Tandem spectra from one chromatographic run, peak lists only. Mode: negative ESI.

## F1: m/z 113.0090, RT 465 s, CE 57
```text
  68.9391; 56
  72.6666; 49
  84.9904; 100
  85.6754; 69
```

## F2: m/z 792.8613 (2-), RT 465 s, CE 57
```text
  112.9856; 100
  180.9730; 12
  248.9607; 39
  316.9480; 47
  384.9353; 42
  452.9226; 24
  520.9094; 13
  588.8976; 6
  656.8835; 4
```

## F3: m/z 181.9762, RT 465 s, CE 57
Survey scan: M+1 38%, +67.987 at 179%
```text
  71.0138; 13
  104.9216; 14
  105.0605; 14
  112.9857; 46
  113.9892; 100
  177.2006; 12
```

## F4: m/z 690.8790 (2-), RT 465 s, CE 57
```text
  112.9856; 100
  118.4479; 4
  180.9733; 22
  248.9603; 38
  302.7009; 8
  316.9469; 31
  384.9342; 22
  452.9233; 18
  520.9058; 7
  588.8966; 4
```

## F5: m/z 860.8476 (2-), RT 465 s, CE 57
```text
  180.9730; 34
  248.9607; 66
  316.9477; 100
  384.9352; 77
  452.9231; 67
  520.9111; 46
  588.8990; 23
  656.8870; 13
  724.8703; 13
  792.8604; 8
```

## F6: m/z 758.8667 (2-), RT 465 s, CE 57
```text
  112.9856; 100
  180.9722; 17
  248.9606; 31
  316.9475; 27
  384.9369; 19
  452.9224; 17
  520.9083; 15
  588.8987; 10
  656.8820; 5
```

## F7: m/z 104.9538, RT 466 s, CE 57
```text
  61.0967; 99
  83.9929; 100
```

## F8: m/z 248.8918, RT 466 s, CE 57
```text
  112.9856; 100
```

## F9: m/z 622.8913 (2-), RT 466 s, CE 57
```text
  112.9855; 100
  180.9727; 18
  219.0061; 14
  248.9604; 47
  302.6859; 7
  315.7224; 9
  316.9483; 34
  384.9339; 22
  452.9213; 10
  520.9118; 8
```

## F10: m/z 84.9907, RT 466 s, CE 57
```text
  53.9203; 100
  66.4740; 89
```

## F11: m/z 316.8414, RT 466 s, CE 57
```text
  112.9856; 100
  180.9729; 12
```

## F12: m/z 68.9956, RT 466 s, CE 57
```text
  57.3463; 100
```

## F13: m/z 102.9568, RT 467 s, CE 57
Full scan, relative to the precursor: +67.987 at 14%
```text
  60.2057; 100
```

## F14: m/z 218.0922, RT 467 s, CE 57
```text
  50.0443; 93
  57.4114; 92
  58.5506; 88
  63.5208; 87
  69.4861; 84
  125.6621; 97
  167.2254; 100
```

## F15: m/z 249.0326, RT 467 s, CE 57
```text
  112.9856; 100
```

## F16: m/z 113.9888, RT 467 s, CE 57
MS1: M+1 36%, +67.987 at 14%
```text
  63.8380; 100
  65.6009; 85
  65.6377; 87
```

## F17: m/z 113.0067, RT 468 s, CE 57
```text
  66.3393; 45
  84.9910; 100
```

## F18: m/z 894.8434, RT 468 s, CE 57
```text
  63.8867; 4
  112.9857; 100
  180.9733; 18
  248.9615; 22
  316.9485; 13
  384.9381; 7
  452.9217; 9
  520.9072; 7
  691.9408; 5
```

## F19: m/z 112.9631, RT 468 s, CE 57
```text
  68.9958; 32
  84.9907; 100
```

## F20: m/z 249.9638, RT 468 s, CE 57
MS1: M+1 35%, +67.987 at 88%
```text
  112.9856; 99
  113.9889; 100
  175.8156; 3
```

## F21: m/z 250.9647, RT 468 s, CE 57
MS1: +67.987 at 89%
```text
  53.4298; 9
  54.1660; 10
  63.1879; 9
  86.7456; 8
  96.1597; 8
  103.9943; 8
  110.4017; 10
  112.9854; 100
  114.9898; 99
  199.6439; 9
```

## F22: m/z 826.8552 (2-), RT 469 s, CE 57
```text
  180.9730; 50
  248.9602; 100
  316.9479; 65
  384.9358; 39
  452.9230; 39
  520.9099; 29
  588.8997; 44
  656.8849; 29
  724.8707; 25
  792.8636; 14
```

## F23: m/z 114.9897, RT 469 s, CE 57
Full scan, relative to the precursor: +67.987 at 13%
```text
  50.9498; 95
  53.6898; 98
  68.3058; 100
  72.0434; 97
```

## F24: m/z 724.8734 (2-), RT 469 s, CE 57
```text
  112.9856; 100
  180.9729; 11
  248.9607; 36
  316.9477; 54
  384.9356; 28
  452.9223; 12
  520.9096; 4
```

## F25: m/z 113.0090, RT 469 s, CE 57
```text
  82.2298; 37
  84.9910; 100
  85.9251; 35
```

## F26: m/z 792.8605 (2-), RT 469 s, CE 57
```text
  112.9856; 100
  180.9730; 13
  248.9605; 44
  316.9480; 48
  384.9354; 46
  452.9228; 27
  520.9091; 14
  588.8970; 8
```

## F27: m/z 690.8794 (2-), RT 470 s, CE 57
```text
  112.9856; 100
  113.0789; 3
  180.9724; 16
  248.9610; 34
  302.6792; 4
  316.9478; 24
  384.9359; 20
  452.9232; 17
  520.9098; 7
  588.8997; 7
```

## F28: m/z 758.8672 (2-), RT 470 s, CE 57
```text
  112.9856; 100
  180.9730; 12
  248.9603; 36
  316.9465; 27
  384.9365; 20
  452.9234; 19
  520.9109; 15
  588.8986; 12
  656.8875; 5
  724.8750; 4
```

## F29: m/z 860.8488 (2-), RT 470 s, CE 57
```text
  180.9729; 34
  248.9606; 72
  316.9479; 100
  384.9355; 81
  452.9220; 71
  520.9094; 43
  588.8983; 21
  656.8840; 13
  724.8738; 10
  792.8578; 9
```

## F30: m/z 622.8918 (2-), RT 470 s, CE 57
```text
  91.2847; 13
  112.9856; 100
  180.9731; 20
  220.3807; 21
  248.9612; 48
  316.9476; 34
  384.9364; 18
  407.0866; 13
  902.0157; 14
  1199.1635; 14
```

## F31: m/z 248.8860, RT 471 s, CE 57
```text
  112.9856; 100
```

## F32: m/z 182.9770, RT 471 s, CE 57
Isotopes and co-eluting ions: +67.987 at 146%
```text
  68.9124; 26
  112.9859; 59
  114.9898; 100
```

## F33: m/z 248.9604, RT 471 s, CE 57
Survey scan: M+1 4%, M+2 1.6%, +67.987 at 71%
```text
  112.9856; 100
```

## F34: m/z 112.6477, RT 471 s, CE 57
```text
  66.3127; 40
  68.7077; 39
  84.1337; 45
  84.9909; 100
```

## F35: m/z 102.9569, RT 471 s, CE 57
```text
  56.1378; 99
  58.6432; 100
  67.4846; 90
  90.2924; 94
```

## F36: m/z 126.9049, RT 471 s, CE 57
```text
  53.3296; 2
  71.8085; 2
  74.3277; 2
  83.9909; 2
  102.2336; 2
  117.0175; 2
  126.9049; 100
```

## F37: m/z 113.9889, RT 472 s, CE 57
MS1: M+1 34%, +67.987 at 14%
```text
  70.0901; 77
  70.3151; 85
  72.1191; 76
  78.9075; 100
```

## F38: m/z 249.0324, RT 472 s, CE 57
```text
  112.9856; 100
```

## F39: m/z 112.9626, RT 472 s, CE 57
```text
  62.8766; 48
  84.9907; 100
```

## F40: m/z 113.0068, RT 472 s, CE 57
```text
  71.6044; 48
  83.9911; 61
  84.9906; 100
  86.2403; 55
  90.1340; 56
  104.9149; 48
```

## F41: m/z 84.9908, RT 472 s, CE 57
```text
  58.0566; 92
  58.9756; 99
  59.0303; 91
  60.9049; 84
  63.9657; 96
  64.9697; 93
  67.0150; 100
  71.0275; 91
  78.9521; 85
```

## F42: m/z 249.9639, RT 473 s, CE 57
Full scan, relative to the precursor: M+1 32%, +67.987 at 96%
```text
  112.9856; 100
  113.9890; 96
  148.9745; 6
  186.2285; 5
```

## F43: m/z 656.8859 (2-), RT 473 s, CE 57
```text
  112.9856; 100
  180.9731; 11
  248.9606; 60
  316.9479; 52
  384.9354; 19
  452.9241; 5
```

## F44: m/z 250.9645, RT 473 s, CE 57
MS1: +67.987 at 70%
```text
  60.2113; 11
  75.4051; 11
  112.9854; 100
  114.9897; 91
  120.7720; 14
  127.2276; 13
  218.0910; 36
```

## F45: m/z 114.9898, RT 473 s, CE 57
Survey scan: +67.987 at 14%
```text
  57.2644; 100
  66.9215; 89
  68.7576; 81
  83.3119; 85
```

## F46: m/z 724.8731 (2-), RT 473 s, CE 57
```text
  112.9856; 100
  180.9731; 12
  248.9605; 33
  316.9479; 44
  384.9354; 23
  452.9240; 10
  520.9108; 5
```

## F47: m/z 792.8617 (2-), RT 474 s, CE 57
```text
  112.9856; 100
  180.9729; 12
  248.9609; 34
  316.9482; 40
  384.9351; 41
  452.9232; 22
  520.9120; 10
  588.8956; 5
  656.8885; 3
```

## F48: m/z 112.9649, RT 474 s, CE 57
```text
  68.1573; 79
  68.6453; 75
  68.9953; 71
  84.9906; 100
  97.5144; 77
```

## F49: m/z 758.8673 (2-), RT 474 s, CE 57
```text
  112.9856; 100
  180.9733; 12
  248.9607; 26
  316.9481; 28
  384.9354; 14
  452.9220; 18
  520.9100; 15
  588.8961; 10
  656.8851; 5
  724.8820; 5
```

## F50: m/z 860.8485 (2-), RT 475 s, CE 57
```text
  180.9735; 33
  248.9606; 71
  316.9480; 100
  384.9357; 80
  452.9225; 70
  520.9106; 45
  588.8965; 28
  656.8848; 19
  724.8735; 15
  792.8623; 10
```

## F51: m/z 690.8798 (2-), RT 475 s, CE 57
```text
  112.9856; 100
  146.1392; 3
  180.9733; 15
  248.9606; 33
  316.9477; 31
  384.9370; 19
  452.9195; 17
  520.9094; 11
  588.8987; 5
  611.7083; 3
```

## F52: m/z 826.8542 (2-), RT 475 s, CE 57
```text
  180.9732; 42
  216.6319; 49
  248.9606; 100
  316.9493; 71
  384.9355; 36
  452.9268; 52
  520.9113; 45
  588.8970; 42
  656.8893; 29
  724.8735; 19
```

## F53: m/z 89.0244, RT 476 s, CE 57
```text
  62.2796; 8
  89.0245; 100
```

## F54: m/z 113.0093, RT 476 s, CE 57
```text
  57.8464; 59
  84.9906; 100
  89.3992; 59
```

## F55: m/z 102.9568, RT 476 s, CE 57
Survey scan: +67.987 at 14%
```text
  58.5525; 76
  64.8274; 81
  80.7424; 100
  84.0201; 86
```

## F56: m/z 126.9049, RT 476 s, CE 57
```text
  51.8118; 1
  57.2763; 1
  116.1472; 2
  126.9049; 100
```

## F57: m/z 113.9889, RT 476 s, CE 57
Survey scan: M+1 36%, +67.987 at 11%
```text
  52.4207; 100
  69.5449; 79
  73.5005; 83
  91.7015; 93
```

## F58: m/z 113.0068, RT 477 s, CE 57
```text
  52.5194; 55
  54.0158; 59
  68.9957; 80
  76.3934; 57
  84.9910; 100
```

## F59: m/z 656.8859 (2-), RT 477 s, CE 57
```text
  112.9856; 100
  180.9731; 12
  248.9608; 61
  316.9479; 52
  384.9352; 22
  452.9237; 6
```

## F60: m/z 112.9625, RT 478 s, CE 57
```text
  51.6288; 25
  68.9956; 100
  78.3535; 23
  81.3398; 28
```

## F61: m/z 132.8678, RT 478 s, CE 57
```text
  71.0136; 6
  72.9931; 3
  115.0038; 5
  132.8679; 100
```

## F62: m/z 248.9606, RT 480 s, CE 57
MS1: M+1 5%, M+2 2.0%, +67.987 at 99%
```text
  112.9856; 100
```

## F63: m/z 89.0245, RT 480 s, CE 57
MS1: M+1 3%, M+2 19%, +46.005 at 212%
```text
  87.4688; 7
  89.0245; 100
```

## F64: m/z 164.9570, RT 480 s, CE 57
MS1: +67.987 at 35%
```text
  78.9592; 88
  96.9696; 100
  108.3849; 3
  118.4346; 4
  141.0082; 3
  144.8092; 4
```

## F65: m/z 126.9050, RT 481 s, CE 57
```text
  81.9976; 1
  121.0967; 1
  126.9049; 100
```

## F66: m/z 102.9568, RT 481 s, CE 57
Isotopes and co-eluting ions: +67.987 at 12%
```text
  52.6923; 83
  57.7513; 100
  76.9983; 93
  90.4160; 95
```

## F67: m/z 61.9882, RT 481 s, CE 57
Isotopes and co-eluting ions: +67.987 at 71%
```text
  61.9883; 100
```

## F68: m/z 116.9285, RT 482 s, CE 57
```text
  67.0958; 7
  73.0294; 10
  99.9259; 86
  116.9284; 100
```

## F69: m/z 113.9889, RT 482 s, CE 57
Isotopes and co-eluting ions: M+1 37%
```text
  59.2178; 93
  71.8690; 100
  74.4875; 87
  90.1360; 85
  98.2183; 100
```

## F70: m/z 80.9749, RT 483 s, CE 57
```text
  55.1668; 100
```

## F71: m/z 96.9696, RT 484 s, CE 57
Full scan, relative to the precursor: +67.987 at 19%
```text
  78.9591; 100
  96.9696; 12
```

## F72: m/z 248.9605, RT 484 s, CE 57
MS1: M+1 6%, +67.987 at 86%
```text
  57.0786; 4
  60.9793; 5
  97.0498; 5
  112.9856; 100
  116.0057; 5
  135.0297; 5
  135.1233; 5
  220.0825; 9
```

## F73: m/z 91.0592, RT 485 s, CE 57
```text
  91.0593; 100
```

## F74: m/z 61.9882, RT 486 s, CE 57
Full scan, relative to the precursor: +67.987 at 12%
```text
  61.9883; 100
```

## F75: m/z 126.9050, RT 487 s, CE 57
```text
  108.4028; 1
  122.0015; 1
  126.9049; 100
```

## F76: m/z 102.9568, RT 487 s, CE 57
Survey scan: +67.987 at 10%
```text
  53.7914; 91
  60.3172; 89
  63.8280; 91
  98.2905; 100
```

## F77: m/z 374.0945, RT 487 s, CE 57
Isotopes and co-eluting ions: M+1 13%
```text
  61.9883; 100
```

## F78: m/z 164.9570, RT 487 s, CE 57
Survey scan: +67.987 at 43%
```text
  78.9591; 100
  96.9696; 98
```

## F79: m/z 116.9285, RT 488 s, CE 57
```text
  73.0295; 7
  93.5904; 3
  99.9258; 73
  116.9285; 100
```

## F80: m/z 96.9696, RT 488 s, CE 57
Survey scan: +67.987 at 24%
```text
  78.9591; 100
  96.9696; 11
```

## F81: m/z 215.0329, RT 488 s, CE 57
```text
  78.9589; 21
  90.9072; 7
  114.0559; 100
  171.0772; 79
```

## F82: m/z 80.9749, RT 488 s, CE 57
```text
  52.9500; 80
  64.8932; 100
```

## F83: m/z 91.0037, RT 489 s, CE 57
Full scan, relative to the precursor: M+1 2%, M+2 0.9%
```text
  91.0591; 100
```

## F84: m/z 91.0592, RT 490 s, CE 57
```text
  52.8626; 10
  60.1430; 11
  91.0593; 100
```

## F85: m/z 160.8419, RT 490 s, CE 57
```text
  74.0574; 4
  77.1097; 6
  88.9241; 4
  160.8420; 100
```

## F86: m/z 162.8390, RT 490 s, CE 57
```text
  84.0013; 8
  92.9959; 6
  118.9922; 16
  150.0470; 6
  162.8391; 100
```

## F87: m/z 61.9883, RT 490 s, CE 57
```text
  61.9883; 100
```

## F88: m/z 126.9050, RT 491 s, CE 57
```text
  79.9239; 1
  98.0670; 1
  126.9049; 100
```

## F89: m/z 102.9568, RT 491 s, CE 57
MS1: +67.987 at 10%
```text
  52.9067; 93
  60.4310; 77
  65.4591; 81
  70.4298; 100
  89.8407; 94
  95.1249; 97
```

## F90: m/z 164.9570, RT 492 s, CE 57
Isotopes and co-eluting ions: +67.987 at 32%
```text
  78.9591; 93
  96.9696; 100
```

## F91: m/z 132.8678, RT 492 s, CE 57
```text
  71.0138; 66
  72.9931; 16
  89.0243; 6
  115.0036; 91
  132.8678; 100
```

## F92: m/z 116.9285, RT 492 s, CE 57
```text
  55.9496; 3
  60.0456; 3
  73.0294; 8
  96.9594; 4
  99.9258; 71
  101.1110; 3
  108.9608; 3
  116.9285; 100
```

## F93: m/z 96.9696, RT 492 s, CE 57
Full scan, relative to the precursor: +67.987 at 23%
```text
  78.9590; 100
  96.9696; 11
```

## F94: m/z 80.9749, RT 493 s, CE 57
```text
  51.9293; 68
  52.0458; 84
  61.0846; 91
  64.0303; 92
  66.9850; 94
  68.0297; 89
  69.9421; 74
  73.9855; 72
  75.0357; 100
```

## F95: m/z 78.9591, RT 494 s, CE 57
```text
  62.9636; 1
  78.9591; 100
```

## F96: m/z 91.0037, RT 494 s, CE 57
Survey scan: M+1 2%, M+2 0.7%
```text
  51.6085; 100
```

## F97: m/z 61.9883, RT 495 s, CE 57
```text
  61.9882; 100
```

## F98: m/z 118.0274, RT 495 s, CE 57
```text
  72.0091; 60
  74.0247; 100
```

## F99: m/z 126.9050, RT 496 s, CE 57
```text
  79.9018; 1
  126.9050; 100
```

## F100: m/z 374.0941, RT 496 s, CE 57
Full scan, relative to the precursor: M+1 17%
```text
  61.9883; 100
  78.9591; 3
  154.7035; 3
```

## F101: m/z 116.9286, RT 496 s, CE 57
```text
  73.0294; 10
  89.1174; 3
  99.9258; 70
  107.0268; 3
  116.9285; 100
```

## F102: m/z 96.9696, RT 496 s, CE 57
```text
  78.9590; 100
  96.9696; 12
```

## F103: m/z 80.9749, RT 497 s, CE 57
```text
  60.2321; 90
  71.0343; 100
```

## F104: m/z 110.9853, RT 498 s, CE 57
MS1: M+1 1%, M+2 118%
```text
  78.9590; 100
```

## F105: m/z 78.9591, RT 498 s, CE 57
```text
  62.9642; 1
  78.9591; 100
```

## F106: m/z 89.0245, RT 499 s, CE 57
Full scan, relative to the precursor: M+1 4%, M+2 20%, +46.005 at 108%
```text
  89.0244; 100
```

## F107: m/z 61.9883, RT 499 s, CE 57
```text
  61.9883; 100
```

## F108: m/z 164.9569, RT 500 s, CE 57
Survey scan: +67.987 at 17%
```text
  75.0088; 34
  78.9590; 82
  96.9697; 100
  147.0293; 7
```

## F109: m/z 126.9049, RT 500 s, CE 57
```text
  80.8908; 1
  126.9049; 100
```

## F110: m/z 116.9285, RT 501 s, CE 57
```text
  73.0295; 9
  99.9259; 81
  100.9256; 3
  101.0417; 4
  114.0622; 3
  116.9285; 100
```

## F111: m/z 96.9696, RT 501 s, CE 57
```text
  78.9591; 100
  96.9696; 12
```

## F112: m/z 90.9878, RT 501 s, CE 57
```text
  58.6390; 94
  60.5036; 100
  63.1693; 91
  77.1786; 92
```

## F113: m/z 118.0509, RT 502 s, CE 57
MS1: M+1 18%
```text
  72.0091; 94
  74.0247; 100
  100.9259; 93
```

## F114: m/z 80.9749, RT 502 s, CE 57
```text
  51.8563; 93
  52.7322; 100
  59.5911; 98
```

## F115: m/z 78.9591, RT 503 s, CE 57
```text
  78.9590; 100
```

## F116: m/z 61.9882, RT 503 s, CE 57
```text
  61.9883; 100
```

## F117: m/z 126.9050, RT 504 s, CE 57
```text
  126.8765; 2
  126.9049; 100
  126.9278; 2
```

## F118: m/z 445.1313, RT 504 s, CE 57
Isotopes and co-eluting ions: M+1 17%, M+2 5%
```text
  61.9883; 100
```

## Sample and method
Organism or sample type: Homo sapiens; Rickettsia parkeri
Mass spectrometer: Thermo Q Exactive HF hybrid Orbitrap
Preparation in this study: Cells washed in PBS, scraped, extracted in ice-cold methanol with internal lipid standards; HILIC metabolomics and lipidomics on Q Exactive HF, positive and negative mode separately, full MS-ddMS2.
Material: A549 cells
Treatment: Rickettsia parkeri infection
Strain: A549
Time: 4 days
Sample: genotype: Rickettsia parkeri & human
Study: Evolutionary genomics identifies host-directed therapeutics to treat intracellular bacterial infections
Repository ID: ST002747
